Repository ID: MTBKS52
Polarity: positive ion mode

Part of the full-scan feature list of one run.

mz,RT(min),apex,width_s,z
615.566,16.25,3.8e1,7,-
401.294,16.25,3.5e1,5,-
655.582,16.25,2.4e1,5,-
740.706,16.25,1.7e1,6,-
100.013,16.25,1.7e1,9,-
571.628,16.25,1.3e1,3,-
652.671,16.26,5.2e1,4,-
651.663,16.26,3.8e1,7,-
544.480,16.26,3.0e1,7,-
136.024,16.26,2.3e1,7,-
703.694,16.26,2.0e1,3,-
527.535,16.26,1.9e1,4,-
470.475,16.26,1.5e1,5,-
549.520,16.27,3.1e1,5,-
724.687,16.27,2.1e1,7,-
588.555,16.28,5.1e1,5,-
629.589,16.28,4.1e1,10,-
243.890,16.28,3.2e1,9,-
572.507,16.28,3.1e1,6,-
509.497,16.28,2.3e1,4,-
574.539,16.29,5.4e1,11,-
660.647,16.29,5.3e1,5,-
635.632,16.29,4.9e1,18,-
540.560,16.29,4.5e1,3,-
682.639,16.29,3.2e1,6,-
716.683,16.29,3.2e1,5,-
391.308,16.29,2.2e1,3,-
484.491,16.29,1.8e1,3,-
481.454,16.29,1.4e1,4,-
621.617,16.30,6.0e1,14,-
692.692,16.30,4.9e1,5,-
647.634,16.30,4.5e1,12,-
688.673,16.30,4.5e1,6,-
663.664,16.30,3.6e1,9,-
549.531,16.30,3.2e1,3,-
583.602,16.30,3.1e1,4,-
559.503,16.30,2.9e1,5,-
687.661,16.30,2.8e1,8,-
699.667,16.30,2.0e1,4,-
113.018,16.30,1.3e1,5,-
625.646,16.30,3.2e1,5,-
570.592,16.30,2.9e1,5,-
543.463,16.30,1.9e1,2,-
480.457,16.30,1.9e1,4,-
327.253,16.30,1.5e1,3,-
548.518,16.31,4.4e1,12,-
569.589,16.31,3.4e1,7,-
573.520,16.31,3.0e1,7,-
143.962,16.31,3.0e1,3,-
547.493,16.31,2.5e1,4,-
102.087,16.31,2.5e1,3,-
140.994,16.31,2.1e1,4,-
145.962,16.31,1.9e1,6,-
600.559,16.32,4.5e1,8,-
642.607,16.32,4.3e1,5,-
704.701,16.32,4.3e1,6,-
184.989,16.32,3.8e1,7,-
512.521,16.32,3.7e1,6,-
701.666,16.32,2.9e1,5,-
336.330,16.32,2.6e1,7,-
182.969,16.32,2.2e1,9,-
513.418,16.32,1.4e1,5,-
562.540,16.33,6.0e1,15,-
536.529,16.33,5.0e1,5,-
541.557,16.33,2.4e1,6,-
500.523,16.33,2.2e1,5,-
750.523,16.33,1.4e1,6,-
664.675,16.34,5.5e1,5,-
623.633,16.34,4.5e1,5,-
595.607,16.34,4.5e1,6,-
567.569,16.34,4.1e1,5,-
508.494,16.34,3.6e1,6,-
544.492,16.34,2.6e1,4,-
494.470,16.34,2.5e1,11,-
584.499,16.34,1.9e1,4,-
624.636,16.35,5.8e1,4,-
633.620,16.35,4.9e1,7,-
623.623,16.35,4.2e1,8,-
511.511,16.35,2.4e1,9,-
408.349,16.35,1.8e1,5,-
384.358,16.35,1.5e1,5,-
645.607,16.35,4.7e1,5,-
672.653,16.35,3.9e1,4,-
680.703,16.35,3.3e1,4,-
102.129,16.35,2.6e1,14,-
500.511,16.35,2.2e1,4,-
740.716,16.35,2.1e1,5,-
182.964,16.35,1.8e1,11,-
614.567,16.36,3.8e1,5,-
558.511,16.36,3.0e1,4,-
927.261,16.36,1.8e1,3,-
350.326,16.36,1.0e1,2,-
656.615,16.37,4.3e1,13,-
665.673,16.37,4.2e1,4,-
508.485,16.37,3.6e1,12,-
561.517,16.37,3.6e1,15,-
586.538,16.37,3.4e1,6,-
485.379,16.37,3.4e1,4,-
549.529,16.37,3.3e1,8,-
611.637,16.37,2.9e1,7,-
584.622,16.37,2.4e1,11,-
699.650,16.37,2.3e1,4,-
273.171,16.37,1.7e1,3,-
371.281,16.37,1.7e1,8,-
621.442,16.37,1.7e1,3,-
479.443,16.37,9.1e0,4,-
581.585,16.38,5.4e1,15,-
540.546,16.38,5.3e1,7,-
563.543,16.38,4.2e1,10,-
522.508,16.38,3.8e1,5,-
143.964,16.38,3.4e1,13,-
573.510,16.38,3.3e1,10,-
533.493,16.38,2.8e1,4,-
678.681,16.39,5.7e1,22,-
617.582,16.39,4.6e1,4,-
651.673,16.39,4.6e1,7,-
692.693,16.39,3.7e1,4,-
599.538,16.39,2.9e1,4,-
401.292,16.39,2.8e1,5,-
136.025,16.39,1.8e1,4,-
619.596,16.40,5.6e1,13,-
577.552,16.40,4.1e1,6,-
700.653,16.40,4.1e1,3,-
575.534,16.40,3.6e1,6,-
313.244,16.40,2.9e1,6,-
663.472,16.40,2.3e1,5,-
589.552,16.40,4.6e1,16,-
406.339,16.40,4.3e1,5,-
702.682,16.40,4.0e1,5,-
600.544,16.40,4.0e1,6,-
553.559,16.40,3.9e1,7,-
615.556,16.40,3.4e1,7,-
532.487,16.40,2.9e1,7,-
570.591,16.40,2.4e1,3,-
513.522,16.40,1.9e1,4,-
514.559,16.40,1.5e1,7,-
603.569,16.41,4.8e1,8,-
706.718,16.41,3.3e1,4,-
243.888,16.41,2.4e1,8,-
507.466,16.41,2.2e1,4,-
768.663,16.41,1.5e1,4,-
705.558,16.41,1.5e1,3,-
672.642,16.42,5.1e1,4,-
674.660,16.42,5.0e1,13,-
184.989,16.42,3.6e1,4,-
626.559,16.42,3.3e1,5,-
385.304,16.42,3.0e1,15,-
357.268,16.42,2.8e1,3,-
734.726,16.42,2.8e1,4,-
711.665,16.42,2.5e1,8,-
500.528,16.42,1.9e1,5,-
631.603,16.43,4.6e1,13,-
510.503,16.43,4.3e1,6,-
551.540,16.43,3.9e1,7,-
542.573,16.43,3.0e1,10,-
698.663,16.43,2.5e1,3,-
336.314,16.43,2.0e1,8,-
492.452,16.43,1.6e1,4,-
515.426,16.43,1.6e1,5,-
928.262,16.43,1.4e1,3,-
536.521,16.44,5.4e1,15,-
702.695,16.44,3.1e1,5,-
643.601,16.44,2.6e1,4,-
519.473,16.44,2.5e1,5,-
440.372,16.44,2.3e1,4,-
102.091,16.44,2.0e1,6,-
683.612,16.44,1.6e1,3,-
215.132,16.44,1.1e1,8,-
610.639,16.45,5.7e1,5,-
605.578,16.45,4.9e1,10,-
668.631,16.45,3.8e1,5,-
601.548,16.45,3.5e1,5,-
625.646,16.45,3.1e1,6,-
429.330,16.45,2.3e1,8,-
413.273,16.45,2.3e1,4,-
713.632,16.45,1.9e1,4,-
129.993,16.45,1.3e1,10,-
502.432,16.45,1.2e1,3,-
610.625,16.46,5.9e1,13,-
524.511,16.46,5.3e1,4,-
540.558,16.46,4.2e1,9,-
539.536,16.46,3.3e1,4,-
555.575,16.46,2.9e1,5,-
401.285,16.46,2.8e1,4,-
250.186,16.46,1.7e1,3,-
491.435,16.46,1.4e1,4,-
535.508,16.46,3.6e1,17,-
671.621,16.46,2.7e1,6,-
559.516,16.46,2.4e1,4,-
518.460,16.46,2.3e1,4,-
243.891,16.46,2.2e1,8,-
111.524,16.46,1.4e1,7,-
616.589,16.47,5.5e1,13,-
584.510,16.47,2.4e1,4,-
526.426,16.47,1.5e1,4,-
554.567,16.48,6.2e1,14,-
588.554,16.48,4.9e1,9,-
704.687,16.48,3.7e1,4,-
136.026,16.48,1.7e1,3,-
477.417,16.48,1.3e1,3,-
102.072,16.48,1.2e1,5,-
560.519,16.49,4.4e1,19,-
617.575,16.49,3.7e1,4,-
697.644,16.49,2.6e1,2,-
498.512,16.49,2.2e1,6,-
452.407,16.49,2.0e1,9,-
715.204,16.49,1.6e1,4,-
573.508,16.50,3.5e1,5,-
613.559,16.50,1.9e1,3,-
715.717,16.50,1.6e1,8,-
145.962,16.50,1.5e1,3,-
638.666,16.51,6.1e1,7,-
676.672,16.51,6.0e1,7,-
652.679,16.51,5.0e1,5,-
661.649,16.51,4.3e1,13,-
572.521,16.51,3.0e1,6,-
525.529,16.51,2.6e1,2,-
605.457,16.51,1.8e1,6,-
609.608,16.51,4.7e1,4,-
518.483,16.51,1.6e1,4,-
602.564,16.52,5.5e1,7,-
526.545,16.52,3.8e1,8,-
683.629,16.52,2.5e1,4,-
750.532,16.52,1.5e1,8,-
616.579,16.53,5.5e1,3,-
551.540,16.53,4.4e1,3,-
600.541,16.53,4.1e1,5,-
522.507,16.53,3.8e1,4,-
705.528,16.53,2.9e1,3,-
520.484,16.53,2.6e1,7,-
102.095,16.53,2.1e1,4,-
763.532,16.53,1.8e1,11,-
408.367,16.53,1.6e1,8,-
136.021,16.53,1.3e1,3,-
649.641,16.54,5.5e1,11,-
690.685,16.54,5.4e1,5,-
676.663,16.54,4.6e1,4,-
570.494,16.54,3.9e1,6,-
534.507,16.54,3.3e1,3,-
698.657,16.54,3.0e1,4,-
217.110,16.54,2.7e1,12,-
579.567,16.55,5.8e1,13,-
548.527,16.55,4.9e1,7,-
565.555,16.55,4.7e1,33,-
603.565,16.55,4.5e1,4,-
401.295,16.55,4.2e1,11,-
587.548,16.55,3.0e1,4,-
324.332,16.55,1.9e1,4,-
454.438,16.55,1.4e1,2,-
553.438,16.55,8.1e0,4,-
589.553,16.56,4.7e1,4,-
612.194,16.56,2.8e1,5,-
541.552,16.56,2.8e1,6,-
129.993,16.56,1.6e1,4,-
394.359,16.56,1.5e1,5,-
647.625,16.57,4.8e1,5,-
680.696,16.57,4.0e1,4,-
615.547,16.57,3.7e1,4,-
748.739,16.57,2.6e1,6,-
513.541,16.57,1.3e1,6,-
610.194,16.57,5.7e1,9,-
338.351,16.57,5.2e1,9,-
575.534,16.57,4.4e1,10,-
672.635,16.57,4.1e1,4,-
583.608,16.57,2.7e1,10,-
341.270,16.57,1.9e1,7,-
674.650,16.58,5.5e1,10,-
662.652,16.58,5.4e1,8,-
672.647,16.58,5.2e1,6,-
522.507,16.58,4.9e1,11,-
540.551,16.58,4.6e1,4,-
614.554,16.58,4.1e1,7,-
613.533,16.58,3.4e1,3,-
638.220,16.58,2.5e1,5,-
443.337,16.58,2.2e1,9,-
584.498,16.58,2.1e1,8,-
543.460,16.58,2.1e1,3,-
593.583,16.59,5.9e1,17,-
586.540,16.59,4.5e1,5,-
563.536,16.59,4.4e1,6,-
445.329,16.59,2.7e1,3,-
519.465,16.59,2.6e1,6,-
508.496,16.59,2.5e1,6,-
184.987,16.59,1.7e1,4,-
129.989,16.59,1.4e1,5,-
746.570,16.59,1.3e1,6,-
621.615,16.60,5.1e1,8,-
313.238,16.60,3.5e1,7,-
716.691,16.60,3.5e1,6,-
559.502,16.60,3.4e1,4,-
696.668,16.60,3.2e1,4,-
507.469,16.60,2.0e1,10,-
730.691,16.60,1.8e1,3,-
621.604,16.61,6.2e1,7,-
633.610,16.61,4.8e1,11,-
607.599,16.61,4.6e1,4,-
406.332,16.61,4.3e1,8,-
645.602,16.61,3.9e1,3,-
585.513,16.61,2.6e1,6,-
105.954,16.61,1.8e1,14,-
484.380,16.61,1.6e1,3,-
638.230,16.61,1.5e1,3,-
533.366,16.61,1.4e1,5,-
617.581,16.62,4.2e1,12,-
535.499,16.62,3.8e1,7,-
547.496,16.62,3.0e1,6,-
498.508,16.62,2.3e1,3,-
335.284,16.62,1.2e1,6,-
663.662,16.62,3.8e1,6,-
684.647,16.62,2.9e1,5,-
745.613,16.62,1.3e1,7,-
676.678,16.63,5.6e1,9,-
619.592,16.63,5.3e1,5,-
664.668,16.63,4.7e1,3,1
661.641,16.63,4.4e1,4,-
611.622,16.63,4.4e1,4,-
692.696,16.63,4.2e1,7,-
689.662,16.63,3.2e1,4,-
485.396,16.63,2.5e1,4,-
541.571,16.63,1.7e1,5,-
571.480,16.63,1.7e1,4,-
644.614,16.64,5.6e1,7,-
633.620,16.64,5.0e1,9,-
574.544,16.64,4.4e1,4,-
652.669,16.64,4.1e1,6,-
551.535,16.64,3.4e1,4,-
512.530,16.64,3.3e1,10,-
397.330,16.64,1.5e1,6,-
605.581,16.65,5.8e1,7,-
510.501,16.65,4.2e1,4,-
615.561,16.65,3.4e1,6,-
683.650,16.65,2.5e1,8,-
685.651,16.65,2.3e1,4,-
327.254,16.65,1.9e1,4,-
466.439,16.65,1.8e1,4,-
477.405,16.65,1.2e1,5,-
536.524,16.66,4.7e1,15,-
574.533,16.66,4.4e1,8,-
657.623,16.66,3.7e1,8,-
626.616,16.66,3.7e1,4,-
401.292,16.66,3.5e1,4,-
689.688,16.66,2.7e1,5,-
714.681,16.66,2.5e1,5,-
494.492,16.66,2.1e1,6,-
557.470,16.67,2.2e1,5,-
380.338,16.67,1.9e1,2,-
124.088,16.67,1.5e1,6,-
437.352,16.68,3.0e1,4,-
558.509,16.68,2.5e1,4,-
484.395,16.68,1.9e1,3,-
656.630,16.68,4.2e1,4,-
586.530,16.68,4.0e1,9,-
534.506,16.68,3.8e1,3,-
718.717,16.68,3.5e1,6,-
587.524,16.68,3.2e1,9,-
438.377,16.68,2.2e1,6,-
491.430,16.68,1.8e1,4,-
112.093,16.68,1.4e1,5,-
445.335,16.69,2.9e1,9,-
103.959,16.69,2.1e1,8,-
630.603,16.70,6.2e1,13,-
674.666,16.70,5.5e1,4,1
623.627,16.70,5.1e1,5,-
616.591,16.70,4.7e1,7,-
649.643,16.70,4.4e1,3,-
651.666,16.70,4.3e1,6,-
688.688,16.70,4.1e1,8,-
520.479,16.70,3.3e1,5,-
689.664,16.70,2.8e1,4,-
485.384,16.70,2.3e1,4,-
672.632,16.71,5.6e1,5,-
628.587,16.71,4.8e1,3,-
406.329,16.71,3.0e1,5,-
713.689,16.71,1.4e1,5,-
538.535,16.72,5.7e1,12,-
690.677,16.72,4.9e1,4,-
599.527,16.72,3.5e1,5,-
683.627,16.72,2.6e1,5,-
541.569,16.72,1.7e1,3,-
509.498,16.72,1.4e1,4,-
614.574,16.73,4.9e1,6,-
338.345,16.73,4.4e1,8,-
631.596,16.73,4.4e1,19,-
526.547,16.73,3.9e1,5,-
385.297,16.73,3.4e1,4,-
571.494,16.73,3.3e1,4,-
698.661,16.73,3.0e1,5,-
607.595,16.73,5.2e1,7,-
562.535,16.73,5.0e1,5,-
577.539,16.73,4.5e1,5,-
686.654,16.73,4.3e1,2,-
103.962,16.73,2.5e1,5,-
740.693,16.73,2.4e1,6,-
751.542,16.73,2.0e1,9,-
581.587,16.74,6.3e1,14,-
602.571,16.74,5.6e1,10,-
567.583,16.74,4.5e1,4,-
615.569,16.74,3.8e1,4,-
495.469,16.74,1.9e1,3,-
503.443,16.74,1.3e1,5,-
